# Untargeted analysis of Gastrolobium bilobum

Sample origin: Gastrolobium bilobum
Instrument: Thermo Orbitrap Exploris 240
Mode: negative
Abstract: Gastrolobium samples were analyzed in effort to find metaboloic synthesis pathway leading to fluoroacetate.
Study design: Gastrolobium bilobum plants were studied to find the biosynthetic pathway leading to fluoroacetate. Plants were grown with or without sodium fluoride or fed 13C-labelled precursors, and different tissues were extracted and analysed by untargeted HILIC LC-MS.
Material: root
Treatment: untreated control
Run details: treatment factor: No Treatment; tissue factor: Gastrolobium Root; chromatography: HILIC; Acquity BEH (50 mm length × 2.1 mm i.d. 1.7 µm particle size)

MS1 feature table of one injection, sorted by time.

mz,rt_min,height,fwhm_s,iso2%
68.0016,1.44,1.3e5,2,-
240.0362,1.44,9.8e4,2,-
191.9320,1.44,7.9e4,2,-
297.1532,1.44,5.5e4,3,-
376.8124,1.44,1.3e5,4,-
326.8301,1.44,9.0e4,5,-
213.0169,1.44,7.3e4,2,-
388.8413,1.44,7.2e4,6,-
342.8776,1.44,4.9e4,1,-
336.8588,1.44,2.1e5,9,-
226.1085,1.44,4.8e4,1,-
386.8412,1.44,3.6e5,7,-
172.8678,1.44,3.2e5,7,-
325.1844,1.44,6.2e4,5,-
487.1244,1.44,6.1e4,1,-
218.9648,1.45,5.1e4,4,-
439.1823,1.45,6.7e4,2,-
183.8483,1.45,4.7e4,8,-
212.8846,1.45,7.4e4,1,-
404.8462,1.45,6.3e4,5,-
330.8070,1.45,6.2e4,4,-
144.9774,1.45,5.3e4,1,-
408.8231,1.45,8.5e4,6,-
335.1503,1.45,7.9e4,1,-
501.1402,1.46,7.0e4,1,-
345.0958,1.46,5.9e4,1,-
362.8754,1.46,5.7e4,5,-
372.1149,1.46,2.1e5,1,-
297.0770,1.46,2.0e5,1,-
168.8363,1.46,1.3e5,5,-
337.8435,1.46,9.7e4,2,-
227.0599,1.46,7.7e4,5,-
227.9997,1.46,6.9e4,3,-
63.9926,1.46,6.5e4,1,-
317.8304,1.46,6.5e4,3,-
267.8480,1.46,6.0e4,4,-
166.8332,1.46,1.2e5,5,-
346.9786,1.46,5.0e4,3,-
559.1093,1.46,2.0e5,1,-
171.0663,1.46,7.7e4,1,-
627.0966,1.46,5.6e4,1,-
342.8361,1.46,5.2e4,5,-
147.0663,1.46,4.8e4,5,-
595.0862,1.47,2.2e5,2,-
210.8841,1.47,7.7e4,3,-
197.8079,1.47,4.4e4,1,-
175.0611,1.47,7.8e4,2,-
175.0247,1.47,5.9e4,2,-
659.0343,1.47,5.9e4,2,-
221.0456,1.47,4.8e4,3,-
219.8455,1.47,6.5e4,2,-
187.8887,1.47,5.3e4,4,-
238.8700,1.47,4.4e4,3,-
255.8222,1.47,2.1e5,2,-
257.8191,1.47,2.1e5,2,-
362.0731,1.47,6.8e4,2,-
473.1358,1.47,6.3e4,2,-
259.8163,1.47,5.9e4,2,-
221.9030,1.47,5.5e4,2,-
359.8777,1.47,4.8e4,2,-
216.0878,1.47,4.7e4,2,-
551.0964,1.48,2.3e5,1,49
517.1350,1.48,1.5e5,1,-
583.1071,1.48,6.0e4,2,-
188.8877,1.48,5.5e4,4,-
357.8803,1.48,5.3e4,2,-
68.9957,1.48,2.1e5,6,-
168.9894,1.48,1.3e5,12,-
113.9889,1.48,1.6e5,16,-
182.9780,1.48,7.9e4,20,-
371.1019,1.48,6.2e4,2,-
315.8335,1.48,6.0e4,6,-
114.9899,1.48,4.5e4,1,-
622.1048,1.48,4.8e5,1,7
249.0616,1.48,2.2e5,2,-
204.0876,1.48,1.5e5,2,-
313.0620,1.48,1.4e5,1,-
561.1249,1.48,1.2e5,1,-
597.0842,1.48,9.2e4,1,-
560.1130,1.48,8.4e4,2,-
361.0730,1.48,7.6e4,1,-
296.0325,1.48,6.5e4,2,-
125.8999,1.48,5.6e4,3,-
184.8897,1.48,5.4e4,3,-
142.9446,1.48,4.4e4,2,-
388.0921,1.49,2.0e5,2,-
227.0567,1.49,1.0e5,9,-
592.0944,1.49,9.5e4,1,-
229.0716,1.49,4.6e4,1,-
203.0737,1.49,4.5e4,4,-
120.0316,1.49,2.1e5,3,-
173.0455,1.49,6.0e4,3,-
328.1040,1.49,6.3e4,1,-
146.0347,1.49,6.0e4,9,-
387.1662,1.49,4.2e5,1,-
450.1617,1.49,2.3e5,1,-
98.9068,1.49,9.1e4,1,-
315.0358,1.50,1.7e5,2,-
517.1355,1.50,1.7e5,1,-
615.0438,1.50,9.3e4,1,-
124.9840,1.50,7.4e4,2,-
235.0823,1.50,6.4e4,1,-
423.1426,1.50,6.3e4,1,-
52.3481,1.50,5.7e4,2,-
212.0564,1.50,1.4e5,1,-
191.0197,1.50,5.4e4,4,-
279.0574,1.50,4.6e4,1,-
68.0016,1.50,1.2e5,5,-
411.1076,1.50,1.2e5,1,-
175.9812,1.50,1.1e5,1,-
235.0297,1.50,8.4e4,1,-
122.9755,1.50,5.0e4,9,-
184.0323,1.50,4.9e4,1,-
413.1045,1.50,4.7e4,1,-
485.1088,1.50,2.3e5,1,-
421.1363,1.50,1.7e5,1,-
165.0226,1.50,1.2e5,11,-
251.0204,1.50,1.0e5,7,-
438.1268,1.50,8.7e4,2,-
144.9918,1.50,8.0e4,6,-
144.9433,1.50,6.3e4,15,-
161.0455,1.50,5.1e4,6,-
96.0203,1.50,5.0e4,2,-
297.1531,1.51,5.8e4,3,-
294.9821,1.51,5.4e4,4,-
94.9807,1.51,8.3e4,2,-
427.1819,1.51,5.3e4,1,-
376.8124,1.51,1.3e5,7,-
182.9992,1.51,7.6e4,1,-
384.8459,1.51,5.7e4,7,-
141.8680,1.51,1.8e5,2,-
136.9097,1.51,9.0e4,2,-
68.9957,1.52,2.0e5,1,-
236.8304,1.52,8.8e4,16,-
80.0016,1.52,5.1e4,4,-
202.9286,1.52,4.7e4,2,-
146.9659,1.52,2.5e5,7,-
168.9811,1.52,6.3e4,7,-
346.9783,1.52,4.9e4,2,-
224.9087,1.52,5.2e4,3,-
209.0666,1.52,6.1e4,2,-
260.0566,1.52,6.0e4,1,-
199.0379,1.53,9.6e4,2,-
173.0043,1.53,8.2e4,9,-
112.9993,1.53,5.8e4,3,-
199.8869,1.53,1.1e5,4,-
284.0624,1.53,1.7e5,1,-
221.0666,1.53,9.9e4,2,-
482.7891,1.53,5.8e4,7,-
202.0512,1.53,5.6e4,1,-
155.8742,1.53,2.5e5,8,-
257.0433,1.53,1.4e5,2,-
404.8463,1.53,7.3e4,5,-
63.9926,1.53,6.3e4,4,-
259.0404,1.53,6.2e4,1,-
216.8769,1.54,2.1e5,6,-
248.8871,1.54,7.2e4,7,-
174.8649,1.54,6.5e4,6,-
472.8335,1.54,6.2e4,7,-
180.8996,1.54,3.7e5,8,-
227.0531,1.54,6.6e4,3,-
157.8720,1.54,1.7e5,7,-
331.9326,1.54,7.4e4,6,-
338.8592,1.54,6.0e4,7,-
153.9000,1.54,6.0e4,5,-
196.8943,1.54,5.9e4,3,-
378.8099,1.54,5.5e4,4,-
267.0874,1.54,8.6e4,1,-
258.9159,1.55,2.9e5,8,-
280.0827,1.55,7.6e4,1,-
387.8425,1.55,6.2e4,4,-
228.9875,1.55,1.0e5,2,-
388.8413,1.55,7.9e4,8,-
372.8081,1.55,6.1e4,4,-
455.0960,1.55,5.7e4,2,-
225.7959,1.55,4.6e4,2,-
191.8551,1.55,5.2e5,7,-
121.0295,1.55,8.5e4,2,-
509.2237,1.55,7.0e4,1,-
330.8072,1.55,6.3e4,6,-
243.1714,1.55,5.5e4,2,-
482.1150,1.55,4.7e4,2,-
170.8708,1.56,5.3e5,8,-
447.1507,1.56,1.5e5,1,-
136.9098,1.56,1.4e5,5,-
283.0612,1.56,9.5e4,1,-
159.8787,1.56,7.7e4,6,-
137.9867,1.56,5.7e4,10,-
98.9719,1.56,5.6e4,2,-
236.7588,1.56,5.5e4,2,-
191.0197,1.56,1.2e5,2,-
238.8583,1.56,1.0e5,6,-
342.8773,1.56,5.0e4,5,-
210.8841,1.56,4.8e4,2,-
59.0138,1.56,4.7e4,3,-
125.9000,1.56,4.4e4,4,-
214.8800,1.56,5.8e5,6,-
245.9842,1.56,2.7e5,7,-
126.8810,1.56,1.5e5,7,-
190.8425,1.56,1.3e5,24,-
408.8232,1.56,1.1e5,7,-
387.1665,1.56,6.5e4,1,-
183.8482,1.56,6.3e4,6,-
196.8944,1.56,5.9e4,1,-
159.8694,1.56,4.5e4,5,-
141.8681,1.57,2.3e5,4,-
197.9632,1.57,6.2e4,6,-
96.9697,1.57,5.6e4,1,-
182.8967,1.57,1.5e5,8,-
267.0736,1.57,1.4e5,1,-
227.0581,1.57,9.3e4,3,-
346.9781,1.57,5.1e4,2,-
161.8757,1.57,4.9e4,3,-
268.1191,1.57,4.4e4,1,-
285.9086,1.57,9.3e4,18,-
240.8553,1.57,8.0e4,5,-
228.7987,1.57,4.5e4,2,-
340.8371,1.57,1.7e5,17,-
143.8652,1.57,1.2e5,5,-
128.8781,1.57,9.9e4,6,-
190.8586,1.57,9.3e4,7,-
185.8657,1.58,2.9e5,7,-
138.8602,1.58,2.4e5,10,-
315.8334,1.58,1.5e5,4,-
229.8743,1.58,7.4e4,4,-
364.8724,1.58,5.3e4,2,-
274.8904,1.58,5.2e4,6,-
138.9069,1.58,4.5e4,1,-
172.8679,1.58,3.8e5,8,-
275.8796,1.58,1.1e5,4,-
150.0422,1.58,8.1e4,1,-
294.0620,1.58,7.7e4,1,-
342.8364,1.58,7.4e4,6,-
179.0561,1.58,5.2e4,3,-
265.8773,1.58,4.4e4,2,-
188.8615,1.59,1.2e5,7,-
182.9781,1.59,7.8e4,7,-
178.8152,1.59,6.0e4,7,-
158.8467,1.59,4.1e5,7,-
325.8622,1.59,1.0e5,6,-
230.7663,1.59,8.0e4,6,-
378.8100,1.59,6.2e4,1,-
162.8303,1.59,4.5e4,1,-
242.0518,1.59,1.1e5,3,-
91.0004,1.59,4.6e5,3,-
224.8035,1.59,2.3e5,8,-
215.0328,1.59,2.2e5,4,-
335.8910,1.59,2.0e5,8,-
265.8509,1.59,1.5e5,4,-
123.9021,1.59,1.1e5,5,-
234.7614,1.59,9.8e4,5,-
359.8773,1.59,6.7e4,4,-
195.8552,1.59,6.7e4,5,-
166.8332,1.60,3.0e5,6,-
261.8924,1.60,1.3e5,5,-
326.9033,1.60,1.3e5,7,-
321.9038,1.60,8.0e4,6,-
202.9290,1.60,7.6e4,3,-
234.8723,1.60,6.3e4,2,-
373.1869,1.60,2.2e5,1,-
163.8396,1.60,1.9e5,6,-
331.0673,1.60,1.8e5,1,-
346.9784,1.60,7.0e4,3,-
187.9362,1.60,5.9e4,2,-
227.9999,1.60,5.5e4,3,-
171.8315,1.60,1.1e5,2,-
324.0603,1.60,9.2e4,1,-
299.8662,1.60,8.1e4,3,-
91.0111,1.60,6.8e4,2,-
223.7983,1.60,6.5e4,8,-
169.8340,1.60,2.2e5,2,-
226.8012,1.60,1.6e5,8,-
174.8287,1.60,1.3e5,5,-
351.0794,1.60,9.2e4,1,-
547.1281,1.60,8.9e4,1,-
419.1924,1.60,7.4e4,1,-
184.9928,1.60,6.8e4,6,-
262.9762,1.60,6.7e4,2,-
172.9579,1.60,5.6e4,2,-
199.8503,1.60,5.2e4,2,-
479.1406,1.61,5.0e5,1,-
496.1308,1.61,4.9e5,1,-
151.0612,1.61,2.1e5,2,-
265.0541,1.61,1.7e5,2,-
315.0509,1.61,6.5e4,1,-
469.1117,1.61,4.4e5,1,33
197.0667,1.61,2.9e5,2,-
341.8352,1.61,2.9e5,6,-
214.0569,1.61,2.2e5,2,-
167.8368,1.61,1.6e5,3,-
567.0910,1.61,8.5e4,1,-
297.8692,1.61,8.0e4,3,-
170.9969,1.61,7.1e4,1,-
217.0298,1.61,6.8e4,4,-
176.8259,1.61,5.5e4,2,-
122.9755,1.61,5.0e4,2,-
170.8332,1.61,4.5e5,6,-
168.8363,1.61,3.0e5,6,-
194.9058,1.61,2.6e5,5,-
487.1248,1.61,2.2e5,1,-
317.8304,1.61,1.3e5,5,-
263.8894,1.61,7.9e4,4,-
223.9085,1.61,7.6e4,5,-
594.1099,1.61,7.1e4,1,-
258.8189,1.61,7.0e4,3,-
192.8406,1.61,6.6e4,3,-
256.8219,1.61,6.0e4,2,-
259.8162,1.61,3.0e5,2,-
172.8302,1.61,3.0e5,5,-
318.9798,1.61,2.1e5,18,-
219.8455,1.61,1.3e5,3,-
357.8804,1.61,9.3e4,3,-
240.8708,1.61,7.1e4,6,-
102.9568,1.61,5.5e4,6,-
387.8425,1.61,4.8e4,1,-
274.8906,1.61,4.5e4,1,-
273.8912,1.62,1.4e5,4,-
296.0735,1.62,8.9e4,1,-
221.8425,1.62,8.8e4,2,-
347.8328,1.62,5.7e4,1,-
237.8712,1.62,4.9e4,2,-
293.0490,1.62,5.1e4,3,-
219.0144,1.62,4.7e4,2,-
116.9285,1.62,2.3e5,7,-
269.0545,1.62,1.3e5,1,-
267.8480,1.62,1.2e5,4,-
195.9057,1.62,5.4e4,3,-
210.9313,1.62,5.3e4,2,-
68.9957,1.62,2.3e5,3,-
299.9191,1.62,2.1e5,2,-
117.0193,1.62,1.1e5,2,-
210.9692,1.62,1.1e5,3,-
208.9346,1.62,1.1e5,2,-
294.9822,1.62,6.0e4,1,-
317.1118,1.63,2.4e5,1,-
395.0546,1.63,1.8e5,1,-
129.9364,1.63,1.3e5,3,-
374.9970,1.63,1.1e5,1,-
356.1229,1.63,1.1e5,1,-
228.9881,1.63,9.3e4,4,-
385.0259,1.63,7.0e4,1,-
118.9926,1.63,4.9e5,15,-
133.0506,1.63,4.2e5,1,-
312.1201,1.63,2.7e5,1,-
144.9235,1.63,2.7e5,5,-
249.9423,1.63,2.4e5,1,-
248.9217,1.63,2.4e5,1,-
186.9340,1.63,2.2e5,1,-
141.9364,1.63,9.9e4,2,-
190.8885,1.63,9.2e4,2,-
57.9834,1.63,8.6e4,1,-
343.1398,1.63,6.5e4,1,-
88.0040,1.63,4.8e4,2,-
285.1010,1.63,4.2e5,1,-
465.2717,1.63,3.8e5,1,-
183.9919,1.63,3.6e5,30,-
100.9336,1.63,2.7e5,4,-
185.9473,1.63,2.3e5,1,-
203.9368,1.63,1.7e5,1,-
267.9529,1.63,1.5e5,1,-
189.9402,1.63,1.4e5,1,-
142.9818,1.63,1.2e5,4,-
142.9446,1.63,1.0e5,1,-
362.8753,1.63,8.4e4,1,-
217.0718,1.63,7.9e4,1,-
322.0530,1.63,7.6e4,2,-
140.9861,1.63,6.0e4,2,-
188.9414,1.63,4.5e5,1,-
361.0704,1.63,3.7e5,1,-
212.9792,1.63,2.3e5,17,-
173.9261,1.63,2.1e5,6,-
127.0261,1.63,2.0e5,1,-
175.9418,1.63,1.8e5,1,-
175.0611,1.63,1.8e5,1,-
531.2125,1.63,1.7e5,1,-
143.9520,1.63,1.7e5,1,-
329.1330,1.63,1.4e5,1,-
287.0983,1.63,1.4e5,1,-
344.9791,1.63,1.3e5,14,-
239.0773,1.63,1.3e5,18,-
191.0197,1.63,1.0e5,1,-
505.1355,1.63,9.8e4,1,-
299.1016,1.63,9.2e4,1,-
429.0578,1.63,7.9e4,1,-
351.1153,1.63,5.7e4,1,-
283.1276,1.64,5.0e5,1,-
402.0737,1.64,4.8e5,1,-
521.1835,1.64,2.5e5,1,-
549.1253,1.64,2.2e5,1,-
68.9958,1.64,2.0e5,2,-
157.9312,1.64,2.0e5,1,-
453.2695,1.64,1.9e5,1,-
197.1294,1.64,1.6e5,1,-
185.0222,1.64,1.0e5,2,-
240.0593,1.64,7.3e4,1,-
213.0404,1.64,6.7e4,1,-
555.1685,1.64,5.4e4,1,-
216.1374,1.64,2.4e5,2,-
351.0417,1.64,1.9e5,1,-
334.0394,1.64,1.3e5,1,-
